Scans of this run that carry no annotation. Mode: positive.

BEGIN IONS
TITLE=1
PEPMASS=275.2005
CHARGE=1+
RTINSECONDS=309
69.0705 244
81.0704 416
91.0546 250
93.0703 337
95.0860 361
105.0702 516
107.0858 368
119.0857 404
131.0856 308
133.1013 586
145.1012 350
147.1169 524
159.1169 292
275.2006 999
END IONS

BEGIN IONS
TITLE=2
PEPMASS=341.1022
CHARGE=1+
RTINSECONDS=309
271.0609 32
287.0548 312
297.0395 69
299.0551 103
308.0678 123
309.0736 60
310.0830 35
311.0548 456
312.0598 80
323.0912 98
325.0701 39
326.0785 395
327.0811 49
341.1020 999
END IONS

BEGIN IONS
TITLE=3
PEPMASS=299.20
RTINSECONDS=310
55.0549 292
83.0860 393
95.0857 23
119.0857 31
187.0753 193
201.0911 43
213.0915 28
229.1221 999
230.1256 89
243.1375 130
255.1732 38
257.1532 145
281.1894 28
299.2002 93
END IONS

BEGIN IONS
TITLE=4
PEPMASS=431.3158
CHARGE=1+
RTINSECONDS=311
63.8944 401
95.0859 999
109.1014 500
121.1013 450
123.1169 915
135.0804 435
135.1167 491
149.0959 421
173.1323 460
177.1273 455
195.1378 468
199.1480 396
217.1585 433
413.3047 500
END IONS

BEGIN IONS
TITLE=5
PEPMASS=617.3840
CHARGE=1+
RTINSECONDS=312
107.0858 200
119.0856 231
133.1012 535
145.1012 572
147.1167 492
157.1010 271
159.1167 642
171.1167 207
173.1323 267
201.1634 212
213.1636 448
215.1794 999
239.1791 257
257.1900 418
END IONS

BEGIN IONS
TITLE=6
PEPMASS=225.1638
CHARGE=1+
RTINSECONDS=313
69.0705 71
95.0859 235
105.0702 106
131.0856 999
132.0889 80
143.0855 208
145.1011 163
155.0855 763
157.1011 90
169.1011 440
183.1168 339
196.1249 75
197.1323 114
225.1637 975
END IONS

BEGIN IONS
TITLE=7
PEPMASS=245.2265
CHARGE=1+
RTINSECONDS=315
67.0548 346
81.0704 535
91.0546 329
93.0703 393
95.0859 588
105.0702 399
107.0858 360
119.0857 662
121.1013 472
133.1012 881
147.1168 690
161.1324 642
175.1482 412
245.2263 999
END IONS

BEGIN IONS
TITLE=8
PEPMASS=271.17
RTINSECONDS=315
81.0704 237
95.0860 392
109.1015 302
121.1014 182
131.0493 249
131.0856 276
155.0855 215
167.0338 287
171.1168 439
175.1482 218
189.1638 209
201.1638 213
215.1794 224
225.1638 999
END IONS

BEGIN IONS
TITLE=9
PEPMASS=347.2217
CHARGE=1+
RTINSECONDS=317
55.0549 395
95.0859 319
147.0803 568
157.1006 305
163.1117 999
173.0960 322
187.1115 447
191.1066 883
191.1428 498
199.1114 574
219.1381 394
227.1064 306
297.1838 316
329.2111 340
END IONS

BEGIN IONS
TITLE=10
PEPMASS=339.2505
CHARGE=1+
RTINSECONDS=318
81.0704 31
95.0860 41
235.1100 46
253.1204 44
263.1036 39
264.1115 99
281.1147 458
282.1178 41
306.1588 98
307.1665 34
321.1820 34
324.1694 999
325.1723 140
339.2502 100
END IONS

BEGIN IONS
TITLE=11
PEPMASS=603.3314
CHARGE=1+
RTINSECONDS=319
81.0704 43
95.0856 107
107.0857 46
123.0439 37
133.1013 34
145.1009 36
157.1013 41
173.1317 37
185.0965 44
225.1638 43
241.1589 89
269.1526 45
299.1644 999
300.1677 82
END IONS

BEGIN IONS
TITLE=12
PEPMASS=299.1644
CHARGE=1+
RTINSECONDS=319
71.0497 41
83.0859 25
95.0860 29
157.1013 25
171.1165 27
185.0959 38
187.0752 173
225.1637 30
227.1428 84
229.1223 54
253.1583 24
255.1740 214
256.1779 26
299.1640 999
END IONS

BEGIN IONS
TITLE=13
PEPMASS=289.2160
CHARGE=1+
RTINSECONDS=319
81.0703 509
93.0702 478
95.0858 560
107.0857 680
109.1013 614
111.0806 362
119.0856 282
121.0649 909
121.1012 284
135.1167 450
139.0752 706
145.1010 300
271.2053 513
289.2157 999
END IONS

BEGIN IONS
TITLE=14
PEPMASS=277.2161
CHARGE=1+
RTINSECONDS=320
55.0549 147
67.0548 223
69.0705 166
79.0547 579
81.0703 344
83.0859 137
93.0702 999
95.0858 318
107.0857 633
109.1014 164
121.1012 627
133.1012 158
135.1168 724
149.1324 284
END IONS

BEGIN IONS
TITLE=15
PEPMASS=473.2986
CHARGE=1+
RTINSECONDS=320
95.0861 24
107.0854 21
109.1013 30
121.1014 27
138.0525 401
219.1717 53
263.1611 59
277.1155 189
330.2401 165
359.2305 56
376.2455 999
377.2488 166
445.3035 108
473.2982 821
END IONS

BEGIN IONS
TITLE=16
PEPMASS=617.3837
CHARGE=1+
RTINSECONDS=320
81.0702 502
95.0858 656
107.0857 658
119.0858 610
121.1012 804
131.0854 550
133.1010 644
145.1009 999
147.1163 550
157.1010 632
159.1167 848
213.1635 648
225.1274 845
311.1630 835
END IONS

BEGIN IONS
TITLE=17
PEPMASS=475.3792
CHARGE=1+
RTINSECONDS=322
81.0702 328
95.0858 925
107.0857 348
109.1012 750
111.0804 289
119.0856 290
121.1011 523
123.1168 999
133.1010 310
135.1166 470
147.1167 356
149.0958 485
149.1324 326
217.1585 654
END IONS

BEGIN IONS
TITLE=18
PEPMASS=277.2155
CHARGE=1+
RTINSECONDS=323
55.0548 133
67.0547 290
69.0703 177
79.0546 565
81.0702 330
93.0701 999
95.0856 283
107.0855 667
109.1013 167
119.0854 130
121.1011 634
133.1010 137
135.1165 684
149.1322 259
END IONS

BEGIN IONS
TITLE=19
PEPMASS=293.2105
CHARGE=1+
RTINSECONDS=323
55.0548 110
57.0705 394
67.0548 179
81.0703 307
93.0702 134
95.0495 252
95.0858 173
109.1014 136
121.1012 114
149.0961 165
151.1115 151
179.1428 284
247.2052 175
293.2106 999
END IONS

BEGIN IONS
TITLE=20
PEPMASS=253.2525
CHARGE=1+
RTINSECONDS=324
55.0549 125
57.0706 824
67.0548 254
69.0705 152
71.0861 999
81.0703 537
83.0859 139
85.1016 265
95.0859 472
97.1014 116
109.1014 210
123.1169 160
141.1274 108
155.1427 89
END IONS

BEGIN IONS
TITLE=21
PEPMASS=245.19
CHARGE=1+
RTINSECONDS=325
81.0703 683
93.0702 379
95.0858 999
97.0651 568
109.1014 601
119.0856 406
121.1011 402
133.1011 527
147.1165 502
161.1323 415
171.1166 663
185.1325 492
227.1791 572
245.1897 379
END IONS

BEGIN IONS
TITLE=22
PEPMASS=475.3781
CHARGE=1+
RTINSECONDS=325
95.0859 723
107.0859 322
109.1014 599
119.0856 271
121.1013 493
123.1169 845
133.1014 367
135.0804 337
135.1167 500
147.1169 330
149.0960 999
149.1322 261
161.1322 299
217.1590 419
END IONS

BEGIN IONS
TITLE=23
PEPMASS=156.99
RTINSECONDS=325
74.9381 291
78.9975 28
92.9485 106
97.0079 63
106.9922 144
110.0714 22
115.9642 999
125.0026 232
133.9746 231
142.0777 29
END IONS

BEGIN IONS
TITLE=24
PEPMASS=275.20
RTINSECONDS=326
67.0548 220
81.0704 331
91.0546 441
93.0703 261
95.0859 254
105.0702 692
107.0858 229
119.0857 489
131.0855 281
133.1012 999
145.1011 306
147.1168 537
159.1168 204
275.2003 806
END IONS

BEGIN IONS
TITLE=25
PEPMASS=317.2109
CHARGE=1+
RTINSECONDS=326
83.0860 48
95.0859 61
109.1013 54
123.1170 103
161.0596 99
189.0906 69
191.1067 97
205.1221 69
211.1118 48
231.1376 175
257.1533 52
299.2003 999
300.2039 118
317.2104 86
END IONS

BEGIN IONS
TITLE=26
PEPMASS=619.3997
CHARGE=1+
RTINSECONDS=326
81.0704 562
95.0860 630
115.0756 552
121.1014 678
145.1012 574
149.0961 592
173.0964 626
185.0965 769
187.1115 999
199.1116 843
211.1116 960
213.1271 802
225.1268 823
301.1402 582
END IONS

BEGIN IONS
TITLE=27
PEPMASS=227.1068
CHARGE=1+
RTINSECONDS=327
185.0960 999
186.0995 110
199.1116 44
212.1196 44
227.1067 471
END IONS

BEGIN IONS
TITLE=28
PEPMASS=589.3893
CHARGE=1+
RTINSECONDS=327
81.0704 257
107.0857 312
109.1014 374
121.1012 304
123.1169 999
133.1012 277
145.1011 296
147.1168 444
159.1168 321
173.1323 241
185.0959 227
197.1323 245
215.1791 415
281.1532 262
END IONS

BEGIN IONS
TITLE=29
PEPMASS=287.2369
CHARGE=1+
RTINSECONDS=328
81.0703 141
95.0858 320
107.0857 177
109.1013 205
121.1012 207
123.1169 170
133.1011 221
135.1167 154
149.1323 209
161.1320 138
177.1272 948
191.1427 149
269.2259 148
287.2364 999
END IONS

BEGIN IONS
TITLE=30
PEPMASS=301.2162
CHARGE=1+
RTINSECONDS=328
81.0703 220
93.0701 183
95.0859 200
107.0857 244
109.1013 354
121.1012 207
123.1168 258
137.0960 603
149.0959 290
175.1115 202
199.1478 201
243.1737 203
283.2054 213
301.2155 999
END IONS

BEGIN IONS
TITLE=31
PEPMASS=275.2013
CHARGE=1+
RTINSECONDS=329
67.0550 290
81.0706 438
91.0549 587
93.0705 318
95.0862 326
105.0704 859
107.0861 307
119.0860 826
131.0860 257
133.1015 999
145.1015 266
147.1171 767
159.1173 303
275.2012 909
END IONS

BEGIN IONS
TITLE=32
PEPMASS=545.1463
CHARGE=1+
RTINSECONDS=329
427.0822 290
428.0881 103
429.1004 238
441.0997 155
444.0846 112
445.0930 310
456.0847 199
459.1088 999
460.1133 219
470.1012 221
471.1088 417
487.1036 600
488.1082 97
545.1456 109
END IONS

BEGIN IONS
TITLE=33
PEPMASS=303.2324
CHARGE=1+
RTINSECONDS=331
81.0706 490
93.0704 511
95.0861 848
107.0860 746
109.1016 768
111.0809 999
119.0860 697
121.1016 945
133.1015 550
135.1171 575
147.1172 611
159.1171 727
213.1645 592
285.2213 510
END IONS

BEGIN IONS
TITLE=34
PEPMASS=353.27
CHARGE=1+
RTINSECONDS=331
67.0552 845
71.0865 442
79.0551 439
81.0708 999
93.0707 761
95.0864 933
107.0863 633
109.1020 472
119.0862 243
121.1019 612
131.0862 261
135.1175 440
149.1332 363
261.2227 289
END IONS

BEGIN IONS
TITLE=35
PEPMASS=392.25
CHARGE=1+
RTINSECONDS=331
57.0709 153
71.0865 165
81.0708 45
95.0863 67
96.0192 39
97.0268 23
109.1021 47
133.1021 22
145.1023 22
149.0240 999
150.0274 123
156.0403 24
169.0482 81
392.2507 874
END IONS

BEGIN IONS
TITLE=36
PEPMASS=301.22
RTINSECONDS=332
95.0866 539
107.0865 546
109.1021 780
119.0863 422
145.1020 420
163.0762 559
175.0765 643
185.0975 447
199.1125 767
199.1490 541
231.1755 446
241.1596 437
259.1706 496
301.2176 999
END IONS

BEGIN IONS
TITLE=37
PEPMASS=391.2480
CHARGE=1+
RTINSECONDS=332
57.0707 38
64.0094 204
68.0832 16
71.0863 75
120.1270 18
149.0239 565
150.1832 19
391.2471 999
END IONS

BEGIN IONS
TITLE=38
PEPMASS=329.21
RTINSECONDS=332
56.0504 38
60.0453 120
69.0707 26
72.0453 22
74.0609 999
81.0707 23
83.0863 23
95.0862 29
109.1018 21
121.1015 20
282.2804 58
329.2101 619
END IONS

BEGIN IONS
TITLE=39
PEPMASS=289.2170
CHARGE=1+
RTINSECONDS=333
81.0706 765
93.0705 394
95.0862 856
105.0704 379
107.0861 999
109.1017 651
119.0860 484
121.1017 677
123.1173 361
133.1015 431
147.1171 579
161.1329 380
163.1485 449
229.1955 570
END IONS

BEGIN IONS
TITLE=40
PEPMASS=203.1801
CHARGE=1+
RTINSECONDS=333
81.0706 325
93.0705 222
95.0862 660
105.0704 223
107.0861 473
109.1017 423
119.0860 175
121.1016 361
133.1016 306
135.1171 83
147.1172 599
161.1328 167
175.1486 96
203.1799 999
END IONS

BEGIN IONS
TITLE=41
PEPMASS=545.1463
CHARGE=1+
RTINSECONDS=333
63.9671 111
427.0820 259
428.0869 103
429.0999 223
441.0987 182
444.0833 108
445.0921 309
456.0844 190
459.1081 999
460.1126 227
470.1001 228
471.1084 425
487.1035 569
488.1059 136
END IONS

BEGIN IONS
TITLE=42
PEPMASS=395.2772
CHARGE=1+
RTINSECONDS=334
57.0706 40
81.0704 41
93.0704 29
95.0860 30
96.0813 28
98.0968 999
99.1003 40
109.1015 32
182.1541 186
311.1173 583
312.1206 64
395.2774 489
END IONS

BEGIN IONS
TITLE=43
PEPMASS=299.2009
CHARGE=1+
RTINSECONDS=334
83.0860 120
147.0804 129
173.0962 526
185.0962 158
187.1118 433
197.0961 141
199.1119 352
201.1275 218
211.1119 513
213.1275 999
225.1276 227
239.1432 123
281.1899 255
299.2001 124
END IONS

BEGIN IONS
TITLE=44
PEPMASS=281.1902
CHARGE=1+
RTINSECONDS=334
55.0550 121
95.0860 397
109.1015 374
147.0805 185
173.0962 466
185.0963 204
187.1118 370
197.0961 306
199.1118 215
211.1118 999
225.1274 679
239.1431 318
252.1508 192
281.1900 655
END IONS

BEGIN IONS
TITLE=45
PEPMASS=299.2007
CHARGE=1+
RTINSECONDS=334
83.0860 143
173.0961 540
174.0997 134
185.0962 176
187.1118 468
197.0963 135
199.1119 350
201.1274 159
211.1118 516
212.1154 193
213.1275 999
214.1308 322
225.1273 222
281.1900 213
END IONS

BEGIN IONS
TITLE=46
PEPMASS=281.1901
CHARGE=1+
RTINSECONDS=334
95.0859 418
109.1015 451
173.0961 526
185.0961 225
187.1117 391
197.0961 338
199.1118 224
211.1117 999
212.1153 306
225.1273 674
226.1312 231
239.1429 329
252.1506 199
281.1899 611
END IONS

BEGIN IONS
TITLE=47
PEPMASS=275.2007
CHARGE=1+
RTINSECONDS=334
67.0550 432
79.0549 387
81.0705 425
91.0548 417
93.0705 394
105.0704 739
107.0860 588
109.1017 378
119.0859 761
133.1015 863
145.1014 327
147.1171 555
149.0964 999
275.2011 793
END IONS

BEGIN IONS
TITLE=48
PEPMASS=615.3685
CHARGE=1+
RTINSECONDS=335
95.0861 630
107.0861 812
119.0859 768
121.1015 949
131.0858 840
133.1014 856
145.1015 999
157.1013 696
159.1170 720
171.1168 704
173.0966 852
213.1638 916
215.1070 636
227.1073 918
END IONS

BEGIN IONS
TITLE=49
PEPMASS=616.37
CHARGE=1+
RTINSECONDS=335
95.0860 790
107.0858 779
119.0857 816
121.1014 792
131.0855 789
133.1011 999
145.1013 859
157.1011 664
159.1169 757
171.1171 689
173.0961 869
185.0962 691
213.1634 617
227.1068 840
END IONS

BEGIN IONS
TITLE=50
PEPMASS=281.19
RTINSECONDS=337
67.0550 264
69.0707 253
81.0706 375
83.0862 224
95.0862 618
109.1017 506
173.0964 506
185.0966 241
187.1121 375
197.0965 284
211.1122 999
225.1279 707
239.1434 330
281.1906 780
END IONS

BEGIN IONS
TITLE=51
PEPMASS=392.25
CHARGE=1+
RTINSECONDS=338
57.0707 117
71.0863 147
81.0705 27
95.0859 45
107.0862 24
109.1017 41
119.0862 25
121.1014 24
149.0238 999
150.0269 104
187.1484 23
373.2370 63
374.2426 42
392.2498 672
END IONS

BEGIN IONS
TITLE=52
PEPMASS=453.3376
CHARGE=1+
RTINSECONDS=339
81.0706 533
95.0861 999
107.0860 798
109.1016 971
119.0859 594
121.1016 933
133.1015 625
145.1015 468
159.1172 526
161.1328 490
173.1330 487
187.1484 544
201.1644 475
203.1797 511
END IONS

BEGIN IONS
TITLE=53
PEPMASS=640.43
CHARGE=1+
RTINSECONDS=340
81.0704 739
95.0859 992
107.0857 938
109.1014 812
119.0856 770
121.1013 999
133.1012 856
145.1010 875
147.1167 751
159.1168 716
197.1322 763
215.1792 752
239.1430 913
341.1722 963
END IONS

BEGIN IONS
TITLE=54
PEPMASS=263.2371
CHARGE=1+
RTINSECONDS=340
57.0706 182
67.0549 639
69.0705 198
81.0704 999
83.0861 196
93.0704 250
95.0860 981
107.0859 174
109.1015 646
121.1015 239
123.1170 275
133.1013 261
245.2263 232
263.2368 235
END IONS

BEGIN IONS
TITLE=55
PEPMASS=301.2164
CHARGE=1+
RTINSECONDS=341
81.0704 51
95.0860 47
107.0858 53
109.1014 60
119.0856 49
123.1170 59
145.1013 64
157.1008 69
185.0957 62
259.1693 101
271.1691 355
272.1723 53
273.2211 285
301.2157 999
END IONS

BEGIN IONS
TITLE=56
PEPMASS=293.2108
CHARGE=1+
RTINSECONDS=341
57.0706 859
67.0549 496
81.0704 761
93.0703 422
95.0495 781
95.0859 517
105.0701 335
109.1015 368
121.1012 332
133.1012 344
149.0961 726
151.1116 354
179.1430 999
247.2056 550
END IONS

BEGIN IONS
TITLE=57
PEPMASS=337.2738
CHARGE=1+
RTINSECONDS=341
55.0550 273
57.0342 236
67.0549 630
69.0705 479
79.0548 161
81.0704 999
83.0860 391
93.0703 232
95.0859 971
97.1015 258
107.0859 188
109.1015 545
121.1013 200
123.1171 268
END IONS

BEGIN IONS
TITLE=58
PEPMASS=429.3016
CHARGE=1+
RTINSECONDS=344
81.0707 329
95.0862 765
107.0863 319
119.0861 310
121.1017 524
133.1016 308
165.0917 560
173.1331 461
175.1489 347
183.1023 549
201.1280 383
215.1438 999
233.1542 667
411.2903 464
END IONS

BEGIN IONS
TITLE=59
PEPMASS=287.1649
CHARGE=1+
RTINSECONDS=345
95.0862 171
119.0860 170
133.1016 167
157.1015 261
159.0809 209
159.1172 199
171.1173 160
185.0966 155
199.1122 176
199.1487 197
201.0915 266
201.1279 215
245.1542 999
287.1647 217
END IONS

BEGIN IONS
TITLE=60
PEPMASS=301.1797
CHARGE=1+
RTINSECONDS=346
55.0549 247
115.0756 181
121.0649 198
171.0802 263
173.0961 311
185.0960 999
187.1117 179
199.1116 432
213.1272 314
225.1271 181
227.1074 399
227.1427 916
241.1583 257
269.1532 296
END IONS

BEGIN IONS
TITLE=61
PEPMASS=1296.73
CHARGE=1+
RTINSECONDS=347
255.1356 49
323.1621 74
324.1667 24
341.1726 999
342.1758 250
641.3454 78
642.3486 40
659.3560 193
660.3592 109
END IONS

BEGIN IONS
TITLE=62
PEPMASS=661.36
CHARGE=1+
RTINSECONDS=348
255.1352 79
256.1382 58
323.1611 124
324.1651 137
325.1734 42
326.1474 33
326.1808 21
327.1520 44
341.1720 932
342.1753 999
343.1797 179
642.3469 95
643.3513 52
661.3517 54
END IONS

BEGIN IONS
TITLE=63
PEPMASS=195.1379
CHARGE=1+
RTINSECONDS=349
67.0548 562
79.0547 349
81.0340 339
81.0704 999
83.0496 266
91.0546 262
93.0703 671
95.0859 508
107.0857 252
133.1012 293
135.1168 617
149.1324 250
159.1168 261
195.1380 237
END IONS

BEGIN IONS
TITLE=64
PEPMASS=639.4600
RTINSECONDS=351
95.0859 856
99.0446 567
107.0858 596
121.1015 620
131.0859 638
133.1015 901
145.1013 690
147.1170 869
159.1170 584
185.0965 999
186.0997 674
191.1071 597
227.1076 602
265.1953 714
END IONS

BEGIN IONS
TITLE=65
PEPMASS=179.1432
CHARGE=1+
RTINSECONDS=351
67.0550 847
79.0549 563
81.0705 999
83.0498 334
83.0861 220
91.0548 407
93.0704 462
95.0861 878
97.0653 419
105.0703 292
119.0859 389
133.1014 335
161.1326 276
179.1433 751
END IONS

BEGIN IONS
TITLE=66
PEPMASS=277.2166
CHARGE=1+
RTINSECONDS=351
67.0550 364
69.0706 209
71.0862 319
79.0548 466
81.0705 524
93.0704 999
95.0861 377
99.0810 173
105.0704 169
107.0860 669
121.1015 586
135.1170 737
149.1328 236
277.2167 330
END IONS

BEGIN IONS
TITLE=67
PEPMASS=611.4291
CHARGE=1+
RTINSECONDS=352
81.0706 42
95.0860 40
145.1012 27
147.1176 24
159.1169 31
187.1123 26
293.1507 196
317.2092 999
318.2098 49
335.2068 703
336.2104 135
341.1731 133
353.2190 162
354.2241 32
END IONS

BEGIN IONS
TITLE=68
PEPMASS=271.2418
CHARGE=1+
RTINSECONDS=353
95.0858 387
107.0857 240
109.1014 309
119.0856 262
121.1012 282
147.1167 245
159.1166 243
161.1323 305
173.1323 223
175.1479 275
187.1481 221
201.1636 358
215.1793 359
271.2416 999
END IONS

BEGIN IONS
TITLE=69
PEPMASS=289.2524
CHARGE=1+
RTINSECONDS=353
69.0704 521
81.0703 608
95.0858 507
107.0857 783
109.1013 475
119.0856 424
121.1012 437
133.1011 267
135.1168 270
147.1167 674
161.1323 999
175.1480 316
179.1428 774
271.2415 258
END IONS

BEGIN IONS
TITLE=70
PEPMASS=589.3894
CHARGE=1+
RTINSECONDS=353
95.0859 639
107.0858 581
121.1013 517
133.1013 642
145.1012 845
147.1168 618
159.1167 570
197.1324 999
215.1792 516
239.1432 777
239.1792 662
267.2109 608
281.1535 577
299.1638 616
END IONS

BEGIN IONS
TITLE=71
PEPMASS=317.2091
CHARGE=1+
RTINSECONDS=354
63.8917 999
208.0348 56
266.9826 86
317.2083 569
END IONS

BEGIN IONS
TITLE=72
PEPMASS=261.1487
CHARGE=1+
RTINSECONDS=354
81.0704 167
91.0547 229
93.0703 143
95.0859 181
105.0702 184
117.0702 205
131.0857 354
145.1013 278
147.1169 165
159.0806 122
173.1326 999
183.1170 298
201.1275 796
229.1222 129
END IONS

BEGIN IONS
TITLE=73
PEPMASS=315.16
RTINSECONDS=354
69.0701 10
71.0496 8
93.0703 8
119.0861 10
121.1018 8
157.1016 9
173.0963 8
185.0968 7
185.1326 7
199.1482 11
216.8831 9
241.1943 8
315.1566 999
END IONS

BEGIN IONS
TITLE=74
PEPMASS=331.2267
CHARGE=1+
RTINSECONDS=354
93.0702 375
95.0859 340
105.0702 344
107.0858 688
119.0856 345
121.1012 348
133.1011 441
159.0803 608
161.0960 941
173.0960 358
197.1323 317
201.0908 999
215.1072 364
215.1427 628
END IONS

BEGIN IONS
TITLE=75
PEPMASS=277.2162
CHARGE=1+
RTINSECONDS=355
55.0549 171
67.0549 270
69.0705 176
79.0547 483
81.0704 432
93.0703 999
95.0858 285
105.0701 191
107.0858 561
121.1013 317
135.1168 381
147.1163 160
149.1323 223
277.2159 172
END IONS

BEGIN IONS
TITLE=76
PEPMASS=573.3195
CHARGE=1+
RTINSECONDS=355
255.1355 216
256.1394 23
326.1489 20
341.1724 999
342.1755 117
573.3188 156
END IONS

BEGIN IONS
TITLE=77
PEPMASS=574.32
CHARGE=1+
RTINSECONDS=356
255.1353 234
256.1389 61
326.1488 23
341.1722 999
342.1756 334
343.1786 27
574.3222 92
END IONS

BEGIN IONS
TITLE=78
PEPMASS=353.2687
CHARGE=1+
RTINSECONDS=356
57.0342 383
57.0706 704
67.0548 502
69.0705 285
71.0861 750
81.0704 917
83.0860 265
93.0702 279
95.0859 999
109.1014 522
121.1013 377
141.1272 229
169.1586 603
183.1379 897
END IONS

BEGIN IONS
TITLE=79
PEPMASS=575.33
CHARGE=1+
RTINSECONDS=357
153.0182 51
255.1351 66
256.1381 67
326.1498 29
341.1723 999
342.1757 389
343.1774 59
575.3340 689
END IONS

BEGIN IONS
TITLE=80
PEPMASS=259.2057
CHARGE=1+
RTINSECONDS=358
95.0859 255
105.0701 190
109.1014 186
133.1012 192
145.1012 214
147.1168 246
159.1169 197
161.1324 214
171.1168 192
185.1324 334
199.1481 227
215.1793 184
241.1950 999
259.2057 882
END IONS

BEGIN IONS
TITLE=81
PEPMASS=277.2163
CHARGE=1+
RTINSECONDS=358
67.0548 723
69.0704 687
79.0547 632
81.0339 708
81.0703 890
93.0702 999
95.0495 572
95.0859 576
105.0700 422
107.0857 701
109.1014 558
121.1012 404
151.1115 383
277.2157 521
END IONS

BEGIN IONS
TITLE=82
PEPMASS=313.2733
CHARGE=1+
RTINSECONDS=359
55.0549 87
57.0341 326
57.0705 999
67.0548 161
69.0704 166
71.0860 792
81.0703 222
83.0859 200
85.1016 452
89.0601 68
95.0858 363
97.1015 127
109.1013 196
313.2734 134
END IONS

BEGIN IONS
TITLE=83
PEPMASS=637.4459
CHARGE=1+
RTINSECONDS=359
95.0857 982
99.0444 718
107.0857 785
109.1014 605
121.1012 999
131.0853 701
133.1011 940
145.1011 818
147.1168 800
157.1009 609
159.1165 671
185.0960 897
281.1901 620
637.4473 723
END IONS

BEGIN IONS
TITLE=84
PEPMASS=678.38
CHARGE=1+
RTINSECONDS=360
347.0940 58
515.3192 999
516.3226 442
517.3257 48
678.3722 619
END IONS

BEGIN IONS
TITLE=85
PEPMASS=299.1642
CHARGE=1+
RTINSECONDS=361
55.0550 41
83.0861 62
95.0859 34
157.1013 27
171.1171 21
185.0959 43
187.0752 24
213.1276 20
225.1638 32
229.1223 113
253.1591 21
255.1743 238
256.1772 30
299.1642 999
END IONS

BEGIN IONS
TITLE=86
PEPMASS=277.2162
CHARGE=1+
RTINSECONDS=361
55.0549 322
67.0548 728
69.0704 421
79.0547 530
81.0704 891
93.0703 999
95.0859 667
105.0702 383
107.0858 649
109.1014 371
119.0858 319
121.1011 329
133.1011 366
147.1167 320
END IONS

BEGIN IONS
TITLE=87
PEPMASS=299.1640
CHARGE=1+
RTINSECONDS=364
95.0856 13
131.0854 16
155.0857 12
157.1013 23
171.1164 23
185.0961 52
199.1123 14
213.1269 17
225.1642 21
253.1580 25
255.1740 230
256.1783 28
271.1690 11
299.1639 999
END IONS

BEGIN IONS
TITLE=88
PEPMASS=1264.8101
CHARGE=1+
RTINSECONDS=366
341.1722 999
342.1756 236
643.3972 138
644.4003 72
END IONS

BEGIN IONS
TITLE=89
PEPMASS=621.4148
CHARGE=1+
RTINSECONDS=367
81.0704 496
93.0703 467
95.0860 587
107.0861 666
109.1015 521
119.0856 686
121.1012 737
133.1012 955
145.1012 612
147.1167 999
197.1325 585
199.1478 562
213.1636 446
215.1797 477
END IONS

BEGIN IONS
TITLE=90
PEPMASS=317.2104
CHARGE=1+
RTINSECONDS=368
83.0860 82
109.1014 73
123.1169 213
161.0596 95
179.0701 923
180.0735 138
187.0752 66
201.0906 57
215.1065 71
233.1169 105
257.1532 243
258.1566 70
275.1640 81
317.2108 999
END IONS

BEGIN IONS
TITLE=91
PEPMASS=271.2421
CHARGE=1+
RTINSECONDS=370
81.0705 325
95.0860 336
107.0859 241
109.1016 285
121.1014 293
123.1170 261
135.1169 251
149.1326 244
159.1171 198
161.1325 210
175.1483 217
201.1639 301
215.1796 423
271.2422 999
END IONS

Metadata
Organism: Euphorbiaceae
Mass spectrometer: Q-Exactive Plus
Preparation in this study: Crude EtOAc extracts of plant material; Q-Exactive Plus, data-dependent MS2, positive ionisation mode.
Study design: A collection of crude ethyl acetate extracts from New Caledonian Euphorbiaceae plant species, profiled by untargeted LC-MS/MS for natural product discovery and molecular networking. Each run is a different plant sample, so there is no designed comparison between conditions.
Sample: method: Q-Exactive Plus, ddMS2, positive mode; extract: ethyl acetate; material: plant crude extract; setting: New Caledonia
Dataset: New Caledonian Euphorbiaceae part1
